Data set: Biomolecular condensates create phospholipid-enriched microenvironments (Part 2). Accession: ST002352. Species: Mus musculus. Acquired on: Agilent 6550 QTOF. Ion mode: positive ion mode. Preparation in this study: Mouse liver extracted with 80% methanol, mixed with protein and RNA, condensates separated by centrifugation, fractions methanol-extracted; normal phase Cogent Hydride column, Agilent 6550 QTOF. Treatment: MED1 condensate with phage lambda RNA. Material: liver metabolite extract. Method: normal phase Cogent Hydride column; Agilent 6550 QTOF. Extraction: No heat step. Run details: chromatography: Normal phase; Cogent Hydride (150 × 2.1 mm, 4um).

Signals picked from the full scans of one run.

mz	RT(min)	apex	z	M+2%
158.2	0.37	5.1e3	-	-
197.2	0.37	3.1e3	-	-
264.2	0.37	2.3e3	-	-
223.2	0.37	2.2e3	-	-
374.3	0.37	1.3e3	-	-
188.2	0.37	1.0e3	-	-
206.2	0.37	7.1e2	-	-
220.2	0.37	6.8e2	-	-
139.1	0.39	3.3e3	-	-
312.3	0.39	1.8e3	-	-
242.2	0.39	1.8e3	-	-
340.3	0.39	1.3e3	-	-
468.5	0.39	1.3e3	-	-
317.3	0.39	9.4e2	-	-
359.3	0.39	9.0e2	-	-
566.5	0.39	8.7e2	-	-
608.6	0.39	7.9e2	-	-
484.4	0.41	1.1e3	-	-
169.2	0.41	9.9e2	-	-
509.5	0.41	9.7e2	-	-
150.1	0.41	9.6e2	-	-
501.4	0.41	5.5e2	-	-
281.3	0.42	2.2e3	-	-
410.4	0.42	1.1e3	-	-
351.3	0.42	1.1e3	-	-
538.5	0.42	1.0e3	-	-
495.5	0.42	9.2e2	-	-
539.5	0.42	7.5e2	-	-
594.6	0.42	7.0e2	-	-
371.3	0.44	4.9e3	-	-
440.4	0.44	1.9e3	-	-
124.1	0.44	1.7e3	-	-
360.3	0.44	1.5e3	-	-
512.5	0.44	1.2e3	-	-
163.1	0.44	1.2e3	-	-
192.1	0.44	9.9e2	-	-
554.5	0.44	9.2e2	-	-
437.4	0.44	8.7e2	-	-
507.5	0.44	7.4e2	-	-
255.3	0.46	7.4e2	-	-
366.3	0.46	6.8e2	-	-
374.3	0.47	9.3e2	-	-
385.4	0.47	8.8e2	-	-
178.1	0.47	8.0e2	-	-
482.5	0.47	7.7e2	-	-
417.3	0.47	6.9e2	-	-
375.3	0.47	6.3e2	-	-
143.1	0.49	3.0e3	-	-
157.1	0.49	2.4e3	-	-
427.4	0.49	1.4e3	-	-
437.4	0.49	1.2e3	-	-
85.1	0.49	1.2e3	-	-
444.4	0.49	1.1e3	-	-
330.3	0.49	9.4e2	-	-
387.3	0.49	8.2e2	-	-
528.4	0.49	7.7e2	-	-
377.3	0.49	7.3e2	-	-
525.5	0.51	7.5e2	-	-
135.1	0.52	1.1e3	-	-
260.2	0.52	9.2e2	-	-
221.2	0.52	8.1e2	-	-
524.5	0.52	7.4e2	-	-
118.1	0.59	3.2e4	-	-
325.2	0.59	3.2e4	-	-
675.1	0.59	2.9e4	1	-
127.1	0.59	2.9e4	-	-
400.3	0.59	2.5e4	-	-
399.3	0.59	2.1e4	-	-
239.1	0.59	1.9e4	-	-
302.2	0.59	1.7e4	-	-
367.3	0.61	3.4e4	-	-
966.2	0.61	3.3e4	-	-
633.1	0.61	3.3e4	1	-
342.3	0.61	2.7e4	-	-
377.1	0.61	2.6e4	-	-
358.3	0.61	2.6e4	-	-
465.1	0.61	2.5e4	-	-
384.0	0.61	2.4e4	-	-
360.3	0.61	2.4e4	-	-
414.4	0.61	2.3e4	-	-
671.1	0.61	2.2e4	-	-
260.2	0.61	2.2e4	-	-
302.0	0.61	2.1e4	-	-
316.2	0.61	2.1e4	-	-
428.4	0.61	1.9e4	-	-
147.1	0.61	1.9e4	-	-
700.0	0.61	1.8e4	-	-
272.2	0.61	1.7e4	-	-
230.1	0.61	1.7e4	-	-
406.0	0.61	1.6e4	-	-
444.4	0.61	1.6e4	-	-
249.1	0.61	1.6e4	-	-
217.1	0.61	1.6e4	-	-
167.1	0.61	1.5e4	-	-
442.4	0.61	1.5e4	-	-
413.3	0.61	1.4e4	-	-
259.1	0.61	1.4e4	-	-
159.1	0.61	1.4e4	-	-
265.1	0.61	1.4e4	-	-
281.2	0.61	1.4e4	-	-
325.1	0.61	1.3e4	-	-
191.1	0.61	1.2e4	-	-
224.1	0.61	1.2e4	-	-
983.1	0.61	1.2e4	-	-
323.2	0.61	1.1e4	-	-
353.9	0.61	1.0e4	-	-
288.0	0.61	9.9e3	-	-
205.1	0.61	9.7e3	-	-
174.1	0.62	1.8e4	-	-
304.2	0.62	1.7e4	-	-
279.2	0.62	1.4e4	-	-
168.1	0.62	1.2e4	-	-
337.3	0.62	9.8e3	-	-
580.1	0.62	8.5e3	-	-
353.3	0.64	3.3e4	-	-
360.3	0.64	2.9e4	-	-
388.3	0.64	2.6e4	-	-
125.1	0.64	2.4e4	-	-
137.1	0.64	2.0e4	-	-
177.1	0.64	1.7e4	-	-
385.1	0.64	1.3e4	-	-
453.4	0.64	1.2e4	-	-
90.1	0.64	1.2e4	-	-
242.1	0.64	1.2e4	-	-
230.1	0.64	1.1e4	-	-
365.3	0.64	9.0e3	-	-
331.3	0.64	9.0e3	-	-
551.1	0.64	8.9e3	-	-
310.1	0.64	8.4e3	-	-
226.2	0.64	8.1e3	-	-
339.3	0.66	2.3e4	-	-
647.1	0.66	2.1e4	-	-
265.2	0.66	1.5e4	-	-
283.2	0.66	1.3e4	-	-
342.2	0.66	1.2e4	-	-
400.1	0.66	1.2e4	-	-
370.4	0.66	9.9e3	-	-
181.1	0.67	3.1e4	-	-
302.2	0.67	2.5e4	-	-
296.1	0.67	2.0e4	-	-
281.2	0.67	1.9e4	-	-
295.2	0.67	1.3e4	-	-
323.3	0.67	1.3e4	-	-
902.2	0.67	1.2e4	-	-
350.3	0.67	8.5e3	-	-
328.3	0.69	2.9e4	-	-
286.2	0.69	2.9e4	-	-
371.1	0.69	2.4e4	-	-
202.1	0.69	2.3e4	-	-
426.4	0.69	1.6e4	-	-
697.3	0.69	1.3e4	-	-
216.1	0.69	1.2e4	-	-
440.4	0.69	9.7e3	-	-
583.2	0.69	9.6e3	-	-
114.1	0.69	9.2e3	-	-
332.2	0.70	2.8e4	-	-
418.1	0.70	2.7e4	-	-
156.1	0.70	2.2e4	-	-
295.2	0.70	1.8e4	-	-
567.0	0.70	1.4e4	-	-
286.2	0.70	1.3e4	-	-
244.1	0.70	1.2e4	-	-
309.2	0.70	1.1e4	-	-
235.2	0.70	1.0e4	-	-
254.2	0.70	7.5e3	-	-
272.2	0.72	2.7e4	-	-
173.1	0.72	1.7e4	-	-
145.1	0.74	3.0e4	-	-
229.2	0.74	2.5e4	-	-
399.3	0.74	2.0e4	-	-
265.2	0.74	1.9e4	-	-
413.4	0.74	1.6e4	-	-
100.1	0.74	1.3e4	-	-
323.3	0.74	1.2e4	-	-
231.2	0.74	1.2e4	-	-
580.1	0.74	1.1e4	-	-
226.2	0.74	8.4e3	-	-
316.3	0.76	2.9e4	-	-
388.3	0.76	2.8e4	-	-
251.2	0.76	2.4e4	-	-
242.2	0.76	2.1e4	-	-
426.4	0.76	1.2e4	-	-
195.1	0.76	1.2e4	-	-
102.0	0.76	1.1e4	-	-
256.3	0.76	9.5e3	-	-
451.4	0.76	8.7e3	-	-
243.1	0.77	1.7e4	-	-
187.1	0.77	1.7e4	-	-
427.4	0.77	1.4e4	-	-
153.1	0.77	1.2e4	-	-
234.1	0.77	1.2e4	-	-
467.4	0.77	1.1e4	-	-
238.1	0.77	1.1e4	-	-
203.1	0.77	1.0e4	-	-
440.4	0.77	1.0e4	-	-
328.3	0.79	3.1e4	-	-
86.1	0.79	2.6e4	-	-
281.2	0.79	1.9e4	-	-
279.2	0.79	1.8e4	-	-
155.1	0.79	1.6e4	-	-
